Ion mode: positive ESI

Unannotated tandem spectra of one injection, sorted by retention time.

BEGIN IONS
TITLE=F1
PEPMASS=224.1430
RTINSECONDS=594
84.942 7
91.055 86
92.055 7
93.069 80
103.061 6
106.055 9
108.054 9
116.967 6
118.044 8
119.046 8
120.050 10
121.068 16
124.999 8
148.944 6
149.019 8
156.981 7
163.084 6
165.054 100
183.008 7
199.966 7
219.875 6
222.114 8
END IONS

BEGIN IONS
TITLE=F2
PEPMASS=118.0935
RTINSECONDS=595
79.966 8
105.036 100
105.050 25
111.988 29
113.906 29
END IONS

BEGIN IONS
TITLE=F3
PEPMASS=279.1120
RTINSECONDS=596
95.006 30
95.050 20
125.964 28
149.023 100
149.037 46
150.026 21
154.077 18
158.975 30
173.049 24
176.986 76
177.981 24
179.003 18
183.037 37
194.994 25
197.006 29
201.050 44
202.997 24
219.057 56
220.060 22
223.022 23
255.911 26
279.113 82
END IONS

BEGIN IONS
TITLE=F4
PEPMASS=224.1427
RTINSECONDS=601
79.053 12
84.958 7
91.053 73
92.053 12
93.070 65
95.049 10
103.056 10
103.064 7
105.047 7
120.057 13
121.065 56
121.077 7
121.085 7
154.996 7
156.974 14
159.966 7
163.041 7
163.084 8
165.055 100
166.044 8
166.059 11
181.118 7
END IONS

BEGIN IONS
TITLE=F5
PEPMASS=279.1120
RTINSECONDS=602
95.003 12
107.037 12
107.048 11
118.943 13
128.062 12
135.945 19
136.955 20
149.023 47
149.983 15
153.956 32
158.974 20
162.966 13
173.054 29
176.985 100
177.982 30
179.000 17
194.997 13
195.992 21
197.012 16
203.008 21
219.058 35
236.032 25
END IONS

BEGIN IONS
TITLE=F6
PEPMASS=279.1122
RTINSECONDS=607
93.033 14
121.050 15
122.032 14
131.976 23
136.952 19
149.023 99
153.955 28
158.975 34
163.973 29
171.037 31
176.982 100
176.996 28
177.986 18
178.986 24
179.000 21
195.999 20
201.045 32
204.995 17
205.015 17
207.041 14
219.058 88
220.089 15
END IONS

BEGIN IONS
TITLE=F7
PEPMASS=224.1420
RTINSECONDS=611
79.054 19
91.053 10
92.062 10
93.069 54
94.074 9
103.059 10
105.052 4
105.074 5
117.936 5
118.042 5
119.048 11
120.062 5
121.064 29
122.059 4
129.045 5
135.045 5
147.084 4
149.026 8
163.036 5
165.056 100
199.948 7
208.104 5
END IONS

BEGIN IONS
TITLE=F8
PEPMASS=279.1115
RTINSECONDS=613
109.030 14
130.983 20
132.952 16
135.949 20
136.954 24
137.952 22
148.984 24
149.025 97
150.034 14
153.955 23
176.984 48
177.005 27
177.982 17
179.002 20
193.997 16
194.999 29
196.003 30
205.008 23
219.057 100
219.186 14
220.066 24
254.881 16
END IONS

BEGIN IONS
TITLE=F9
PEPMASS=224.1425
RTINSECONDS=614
89.047 7
91.055 44
92.056 13
92.060 13
92.064 14
93.018 7
93.069 67
103.052 6
105.052 7
107.048 7
119.052 7
121.067 31
135.045 7
157.978 6
163.040 10
165.056 100
165.068 20
165.087 7
166.032 7
166.075 7
177.950 11
178.078 10
END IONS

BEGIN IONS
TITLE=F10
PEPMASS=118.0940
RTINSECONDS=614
99.016 100
106.054 84
106.070 68
END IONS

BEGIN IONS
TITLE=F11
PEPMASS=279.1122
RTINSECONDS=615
129.072 14
135.946 28
149.024 100
150.026 26
153.955 29
154.960 12
158.973 23
160.968 17
171.033 23
173.053 23
176.983 30
179.002 36
183.036 14
183.090 13
194.994 15
196.006 21
201.048 26
203.001 14
205.011 13
219.059 55
244.946 13
255.884 15
END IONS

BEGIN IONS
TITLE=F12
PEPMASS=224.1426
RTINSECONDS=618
89.037 12
91.055 92
91.069 15
92.067 11
93.069 53
94.074 17
117.096 11
119.050 25
119.061 11
120.057 20
121.066 87
124.975 14
135.040 22
137.947 11
149.025 16
154.964 11
159.939 12
165.056 100
165.075 20
166.061 16
181.989 13
187.084 12
END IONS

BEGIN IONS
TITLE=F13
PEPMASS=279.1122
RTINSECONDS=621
116.965 12
145.034 14
149.024 83
149.056 12
152.077 13
153.944 20
153.954 37
154.963 21
160.987 19
171.038 20
176.983 72
177.974 12
177.989 18
178.999 31
183.030 14
194.998 26
200.005 12
205.006 14
205.019 26
219.058 100
220.063 16
279.116 25
END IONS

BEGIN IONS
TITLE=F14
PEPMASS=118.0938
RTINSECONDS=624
88.046 51
97.015 58
105.042 100
107.094 28
112.843 43
END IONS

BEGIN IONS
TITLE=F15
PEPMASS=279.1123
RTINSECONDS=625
95.002 14
100.967 15
118.945 12
121.026 13
133.008 20
148.991 21
149.022 100
153.957 27
154.080 16
154.963 23
168.066 15
173.052 15
176.985 94
177.002 32
177.982 13
179.001 20
194.972 12
196.008 11
196.019 15
202.994 11
219.061 45
237.030 14
END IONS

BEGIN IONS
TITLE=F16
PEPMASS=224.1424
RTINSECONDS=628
77.038 6
79.053 11
81.036 6
91.054 32
92.060 20
93.071 52
94.074 8
94.080 8
103.054 10
103.064 6
105.033 7
119.049 15
121.067 43
149.018 8
149.040 6
151.069 6
163.077 6
165.054 100
165.092 8
166.010 6
167.055 7
212.058 6
END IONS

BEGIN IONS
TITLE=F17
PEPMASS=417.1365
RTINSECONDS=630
163.004 27
184.076 27
225.900 57
236.085 30
268.098 43
280.047 30
284.171 28
291.179 28
295.090 68
296.074 50
296.091 50
297.891 27
298.102 28
308.126 27
310.938 31
314.103 50
367.065 33
372.792 32
385.095 78
386.079 32
396.901 30
399.103 100
END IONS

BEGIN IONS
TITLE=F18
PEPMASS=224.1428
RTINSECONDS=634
86.099 7
91.054 20
91.056 21
91.069 19
92.061 7
93.070 97
101.023 8
105.046 7
110.101 6
116.974 8
118.041 7
119.052 6
121.063 40
121.080 7
129.994 6
131.100 6
149.019 7
163.049 6
165.053 100
179.880 6
209.103 7
222.110 6
END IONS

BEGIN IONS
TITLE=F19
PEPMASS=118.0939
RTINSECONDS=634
96.038 54
105.965 17
111.983 34
118.097 100
END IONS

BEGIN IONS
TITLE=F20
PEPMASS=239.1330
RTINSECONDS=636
84.080 30
98.981 29
104.050 25
106.994 31
128.986 27
133.061 28
136.951 44
140.961 23
141.915 29
147.989 23
153.957 100
155.975 27
160.974 48
167.053 24
173.132 25
179.074 28
180.980 29
188.964 23
192.992 25
204.984 26
210.925 25
219.029 25
END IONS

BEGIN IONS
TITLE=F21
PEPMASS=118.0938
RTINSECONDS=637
105.038 97
108.038 79
114.857 33
115.054 100
END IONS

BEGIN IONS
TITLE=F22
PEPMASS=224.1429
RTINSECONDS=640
77.049 9
79.053 8
91.053 53
91.062 9
92.059 8
93.072 64
97.009 8
103.053 8
115.062 8
119.049 23
120.058 8
121.065 33
129.996 11
149.038 8
150.958 8
165.055 100
166.059 13
174.997 8
176.067 9
178.129 9
195.103 8
222.108 8
END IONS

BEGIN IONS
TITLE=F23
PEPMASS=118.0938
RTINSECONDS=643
76.976 7
91.880 19
96.035 52
99.949 21
105.041 100
107.952 22
111.952 38
112.956 28
114.045 51
END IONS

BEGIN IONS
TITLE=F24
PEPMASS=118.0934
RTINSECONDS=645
102.052 100
104.856 53
115.010 56
END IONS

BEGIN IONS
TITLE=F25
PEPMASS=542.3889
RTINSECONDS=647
89.056 3
109.100 5
126.049 3
177.121 4
199.132 100
199.168 3
200.143 6
201.019 3
244.164 3
270.840 3
283.959 3
287.185 5
305.201 8
331.209 6
355.933 3
397.297 3
409.665 3
489.301 3
500.955 3
507.313 30
507.348 3
508.318 7
END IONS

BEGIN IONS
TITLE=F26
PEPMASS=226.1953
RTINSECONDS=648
91.053 51
92.056 11
93.067 43
94.071 11
95.085 13
97.065 12
103.055 10
103.067 15
119.047 12
119.956 10
121.065 53
125.097 13
133.976 10
143.961 12
148.991 16
163.137 11
165.055 100
165.077 11
166.056 43
199.040 12
217.126 14
224.128 72
END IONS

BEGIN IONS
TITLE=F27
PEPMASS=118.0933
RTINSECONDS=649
79.063 72
81.017 31
85.943 53
86.097 94
101.951 100
104.988 47
105.036 100
110.027 91
END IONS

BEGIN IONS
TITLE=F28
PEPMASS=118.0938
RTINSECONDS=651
87.002 42
93.000 39
94.944 25
105.040 100
111.935 11
111.967 34
END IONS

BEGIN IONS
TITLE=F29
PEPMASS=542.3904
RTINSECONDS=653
109.099 4
128.035 4
130.062 4
178.060 4
192.956 4
199.133 100
200.132 8
243.157 5
268.023 4
292.942 4
327.861 5
331.206 7
353.865 5
384.994 4
440.894 4
464.793 6
470.065 4
482.113 4
489.919 4
502.313 5
507.312 15
519.314 4
END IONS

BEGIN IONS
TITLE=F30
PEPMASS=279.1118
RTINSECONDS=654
121.041 20
131.089 18
131.968 19
135.946 33
148.986 29
149.021 94
149.036 20
153.954 44
154.074 29
158.975 36
159.977 23
173.049 27
176.987 95
178.999 61
184.037 19
194.987 35
196.001 26
200.006 24
201.050 23
211.913 20
219.061 100
233.067 20
END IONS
